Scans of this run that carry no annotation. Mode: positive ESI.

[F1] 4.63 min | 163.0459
80.9457; 7
84.9601; 6
98.9560; 3
105.0338; 8
116.9663; 13
122.0189; 8
138.0343; 6
139.9821; 24
140.0297; 100
163.0457; 53

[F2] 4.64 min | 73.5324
50.2357; 12
50.5067; 11
55.3291; 13
56.0503; 100
57.0342; 42
66.5355; 12
71.4897; 16

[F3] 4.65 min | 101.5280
56.9655; 100
70.0131; 16
79.0183; 53
88.0235; 17

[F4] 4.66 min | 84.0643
56.0502; 100
57.0706; 5
67.0544; 4

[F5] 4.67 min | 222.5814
54.0346; 5
56.9655; 14
84.9965; 3
97.9914; 2
103.0069; 9
121.0174; 3
125.9864; 2
140.0017; 2
149.0228; 2
158.9695; 6
163.0174; 3
170.0122; 3
174.9848; 4
176.9804; 100
181.9858; 8
184.0281; 5
188.0229; 8
194.9911; 14
199.9964; 76
202.0387; 11

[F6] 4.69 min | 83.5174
51.4290; 20
56.0502; 100

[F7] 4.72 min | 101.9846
56.9655; 100
70.0131; 13
79.0184; 54
88.0235; 29

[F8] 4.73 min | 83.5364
56.0502; 100
62.1589; 23
70.6752; 53
70.6789; 52

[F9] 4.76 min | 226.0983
56.9655; 27
71.0496; 7
79.0550; 4
81.0703; 4
84.9602; 18
95.0857; 3
162.0074; 6
166.9290; 4
174.9850; 10
175.9350; 4
178.9775; 3
184.9408; 16
184.9693; 14
185.0725; 3
185.1002; 2
191.9409; 5
192.9123; 4
193.9458; 100
202.9513; 19
203.0226; 3
203.0826; 16
205.9535; 3
207.9854; 3

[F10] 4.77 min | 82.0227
56.9655; 100
70.9411; 4
70.9445; 7
79.0184; 3

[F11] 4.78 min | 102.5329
56.9655; 100
70.0131; 12
79.0184; 40
88.0236; 20

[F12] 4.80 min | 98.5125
56.9655; 100

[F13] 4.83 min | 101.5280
56.9655; 100
70.0131; 16
79.0183; 50
88.0235; 17

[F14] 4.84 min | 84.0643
56.0502; 100

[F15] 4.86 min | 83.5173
56.0503; 100
71.9288; 55
72.9507; 54

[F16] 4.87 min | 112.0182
56.9655; 57
61.0403; 14
68.0082; 29
77.0133; 84
86.0184; 14
88.0231; 8
89.0024; 100
98.0076; 35
100.0293; 6

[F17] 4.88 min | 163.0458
80.9455; 6
84.9601; 4
105.0340; 6
116.9662; 12
122.0194; 7
138.0342; 9
139.9821; 20
140.0297; 100
163.0456; 56

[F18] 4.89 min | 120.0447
61.0345; 5
92.0498; 9
102.0916; 100
103.0543; 7

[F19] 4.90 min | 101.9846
56.9655; 100
70.0131; 15
79.0184; 48
88.0235; 24

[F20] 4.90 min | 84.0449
56.0502; 20
84.0448; 100

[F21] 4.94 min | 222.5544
56.9655; 7
97.9916; 3
158.9698; 5
174.9845; 5
176.9804; 100
181.9857; 7
194.9912; 14
199.9964; 75

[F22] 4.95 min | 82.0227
54.3080; 3
55.0554; 4
55.8464; 3
56.9655; 100
58.5053; 3
67.5105; 13
76.5156; 12

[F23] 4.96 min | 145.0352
60.9871; 5
78.9975; 6
97.0079; 11
104.0088; 3
121.9663; 5
122.0193; 100
145.0350; 14

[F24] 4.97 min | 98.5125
56.9655; 100
70.9268; 2

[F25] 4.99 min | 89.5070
61.0289; 35
72.0449; 8
72.0813; 100

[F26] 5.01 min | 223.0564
56.9655; 9
82.9954; 2
97.9916; 4
149.0232; 3
158.9696; 7
174.9848; 4
176.9804; 100
181.9856; 9
194.9910; 14
199.9964; 78

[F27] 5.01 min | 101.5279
56.9655; 100
59.0610; 2
70.0131; 16
79.0183; 51
88.0235; 17

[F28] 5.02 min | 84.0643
56.0501; 100

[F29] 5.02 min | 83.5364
50.8498; 40
54.0180; 46
56.0502; 100
69.7745; 42

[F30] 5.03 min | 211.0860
56.9654; 10
67.0550; 3
84.9601; 100
85.9630; 3
95.0855; 3
98.9754; 12
102.9705; 16
105.0343; 3
109.1011; 3
116.9859; 12
120.9803; 4
125.9858; 6
132.9646; 3
134.9962; 12
141.9699; 3
143.9967; 5
162.1274; 19
166.9495; 18
171.9611; 3
175.9547; 22
176.9541; 4
176.9805; 5
177.9803; 15
184.9607; 14
185.9583; 3
186.9648; 11
187.9636; 28

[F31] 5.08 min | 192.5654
56.9655; 26
93.9891; 2
97.9917; 3
103.0069; 4
107.0073; 6
111.9992; 8
116.0125; 3
119.0493; 2
121.0046; 47
130.0099; 100
133.0143; 4
133.0649; 3
139.0151; 17
142.0197; 6
144.0197; 20
149.0233; 12
153.0256; 23
158.0413; 4
162.0311; 2
167.0414; 5
177.0546; 2
179.0014; 2
181.0573; 3

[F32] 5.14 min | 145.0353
60.9872; 4
62.9297; 2
78.9975; 6
97.0079; 11
104.0088; 4
121.9663; 5
122.0193; 100
140.0299; 2
145.0351; 15

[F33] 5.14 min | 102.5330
56.9655; 100
70.0131; 15
79.0184; 40
88.0236; 23

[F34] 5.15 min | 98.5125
56.9655; 100

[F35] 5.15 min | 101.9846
56.9655; 100
70.0132; 14
79.0184; 51
88.0235; 23

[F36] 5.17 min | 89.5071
53.8227; 5
58.2462; 5
58.7431; 5
61.0291; 29
72.0448; 21
72.0814; 100

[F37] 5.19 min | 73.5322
51.1913; 11
56.0501; 100
57.0341; 29
57.9227; 12
67.0024; 11
71.5534; 14

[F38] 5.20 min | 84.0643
56.0502; 100
67.0547; 5

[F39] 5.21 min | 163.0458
80.9455; 5
84.9601; 5
105.0338; 5
116.9664; 9
122.0189; 6
138.0339; 9
139.9819; 18
140.0297; 100
163.0457; 57

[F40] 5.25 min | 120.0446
74.0605; 8
102.0916; 100
120.0444; 12

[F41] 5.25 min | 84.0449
56.0502; 21
84.0448; 100

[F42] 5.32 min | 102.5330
56.9655; 100
70.0132; 10
70.9955; 4
79.0184; 40
88.0236; 16

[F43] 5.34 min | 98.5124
56.9655; 100
57.0454; 3

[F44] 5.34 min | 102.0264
56.9655; 100
70.0131; 12
79.0183; 48
88.0235; 24

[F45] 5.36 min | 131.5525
60.9871; 3
69.0704; 3
78.9973; 4
80.9930; 6
86.0969; 39
97.0079; 12
99.0036; 52
104.0088; 4
122.0193; 100

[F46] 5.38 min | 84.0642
50.9133; 5
56.0502; 100

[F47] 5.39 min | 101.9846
56.9655; 100
70.0130; 15
79.0183; 50
88.0235; 22

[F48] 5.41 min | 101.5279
56.9655; 100
59.0610; 2
70.0131; 15
79.0183; 49
88.0235; 17

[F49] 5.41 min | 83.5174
55.0549; 48
56.0501; 100
66.9527; 10

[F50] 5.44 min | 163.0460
80.9456; 5
84.9601; 3
105.0338; 7
116.9663; 8
122.0190; 6
138.0341; 7
139.9821; 17
140.0297; 100
163.0457; 55

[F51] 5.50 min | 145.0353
60.9871; 5
62.9297; 3
78.9975; 7
97.0079; 13
104.0087; 4
120.0240; 2
121.9662; 7
122.0193; 100
140.0294; 2
145.0351; 17

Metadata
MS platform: Q Exactive Plus
Study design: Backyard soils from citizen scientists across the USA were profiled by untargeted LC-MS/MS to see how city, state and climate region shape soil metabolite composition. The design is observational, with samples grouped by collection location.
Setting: city: Norman
Method: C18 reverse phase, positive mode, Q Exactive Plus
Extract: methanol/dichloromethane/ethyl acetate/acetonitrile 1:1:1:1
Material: backyard soil
State: OK
Project: Universtiy of Oklahoma USA soils 2019
